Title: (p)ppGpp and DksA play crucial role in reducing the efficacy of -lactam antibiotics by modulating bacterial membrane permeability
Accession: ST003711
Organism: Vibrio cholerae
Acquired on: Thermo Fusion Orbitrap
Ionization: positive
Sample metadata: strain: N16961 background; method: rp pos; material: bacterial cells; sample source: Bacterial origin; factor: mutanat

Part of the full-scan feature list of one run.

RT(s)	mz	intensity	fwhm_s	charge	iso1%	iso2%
719	158.012	1.3e4	39	-	-	-
719	442.301	1.2e4	62	-	-	-
719	237.182	1.1e4	46	-	-	-
719	195.000	1.1e4	16	-	-	-
719	121.989	9.1e3	34	-	-	-
719	197.018	8.1e3	20	-	-	-
719	131.961	7.9e3	30	-	-	-
719	107.002	6.8e3	28	-	-	-
719	142.035	5.8e3	37	-	-	-
721	125.986	3.0e4	37	-	-	-
721	157.084	2.9e4	78	-	-	-
721	359.210	2.7e4	37	-	-	-
721	161.094	2.4e4	112	-	-	-
721	144.981	2.4e4	39	-	-	-
721	174.976	2.3e4	34	-	-	-
721	398.242	2.1e4	16	-	-	-
721	177.007	2.1e4	34	-	-	-
721	376.260	1.8e4	18	-	-	-
721	153.007	1.7e4	37	-	-	-
721	80.948	1.0e4	57	-	-	-
721	325.178	8.2e3	48	-	-	-
721	198.044	7.5e3	18	-	-	-
721	209.154	6.5e3	35	-	-	-
721	195.138	6.4e3	76	-	-	-
721	179.022	6.3e3	11	-	-	-
721	151.987	6.2e3	21	-	-	-
721	295.225	5.8e3	43	-	-	-
721	102.999	5.0e3	20	-	-	-
723	158.963	3.0e4	34	-	-	-
723	136.004	1.5e4	42	-	-	-
723	140.032	1.4e4	37	-	-	-
723	118.982	9.0e3	28	-	-	-
723	482.324	9.0e3	9	-	-	-
723	141.091	7.2e3	16	-	-	-
723	256.079	6.9e3	37	-	-	-
723	212.053	6.1e3	18	-	-	-
723	144.992	5.5e3	23	-	-	-
723	81.053	5.4e3	103	-	-	-
723	185.080	4.6e3	11	-	-	-
723	285.931	4.4e3	11	-	-	-
724	176.974	1.4e4	34	-	-	-
724	153.005	1.4e4	39	-	-	-
724	138.989	1.3e4	39	-	-	-
724	166.002	1.1e4	25	-	-	-
724	121.017	1.1e4	30	-	-	-
724	281.945	8.0e3	12	-	-	-
724	263.934	7.9e3	27	-	-	-
724	118.990	7.6e3	43	-	-	-
724	137.030	7.2e3	66	-	-	-
724	325.135	6.8e3	35	-	-	-
724	217.867	5.4e3	25	-	-	-
724	227.164	5.1e3	28	-	-	-
724	133.976	5.1e3	27	-	-	-
724	149.953	4.7e3	16	-	-	-
724	214.090	3.9e3	7	-	-	-
726	285.191	1.9e4	62	-	-	-
726	240.165	1.5e4	67	-	-	-
726	162.959	1.2e4	32	-	-	-
726	217.107	8.1e3	66	-	-	-
726	394.347	7.7e3	59	-	-	-
726	271.033	6.7e3	20	-	-	-
728	120.020	1.4e4	74	-	-	-
728	193.120	1.0e4	48	-	-	-
728	318.159	7.7e3	25	-	-	-
728	207.159	4.0e3	16	-	-	-
730	310.207	1.8e4	69	-	-	-
730	107.967	1.8e4	34	-	-	-
730	299.198	1.5e4	37	-	-	-
730	123.941	5.0e3	18	-	-	-
730	143.959	4.0e3	16	-	-	-
732	129.030	2.2e4	53	-	-	-
732	313.214	2.0e4	51	1	27	-
732	219.028	1.1e4	35	-	-	-
732	144.102	4.8e3	23	-	-	-
732	205.122	4.7e3	14	-	-	-
732	252.189	3.7e3	32	-	-	-
733	167.107	1.1e4	16	-	-	-
733	255.136	7.4e3	57	-	-	-
733	192.008	7.1e3	48	-	-	-
733	206.067	5.5e3	60	-	-	-
733	171.102	5.0e3	23	-	-	-
733	104.079	4.4e3	18	-	-	-
733	179.023	3.8e3	12	-	-	-
735	113.019	1.3e4	43	-	-	-
735	317.115	5.9e3	25	-	-	-
735	483.076	4.9e3	20	-	-	-
735	187.001	4.2e3	14	-	-	-
737	123.003	2.2e4	35	-	-	-
737	253.216	7.4e3	39	-	-	-
737	302.944	4.4e3	14	-	-	-
737	233.077	3.9e3	12	-	-	-
739	255.172	2.0e4	48	-	-	-
739	165.091	8.6e3	28	-	-	-
739	250.201	3.8e3	30	-	-	-
740	205.012	1.3e4	48	-	-	-
740	577.967	7.8e3	25	-	-	-
740	271.131	4.9e3	25	-	-	-
740	225.146	4.2e3	23	-	-	-
740	139.050	4.0e3	23	-	-	-
740	141.031	4.0e3	14	-	-	-
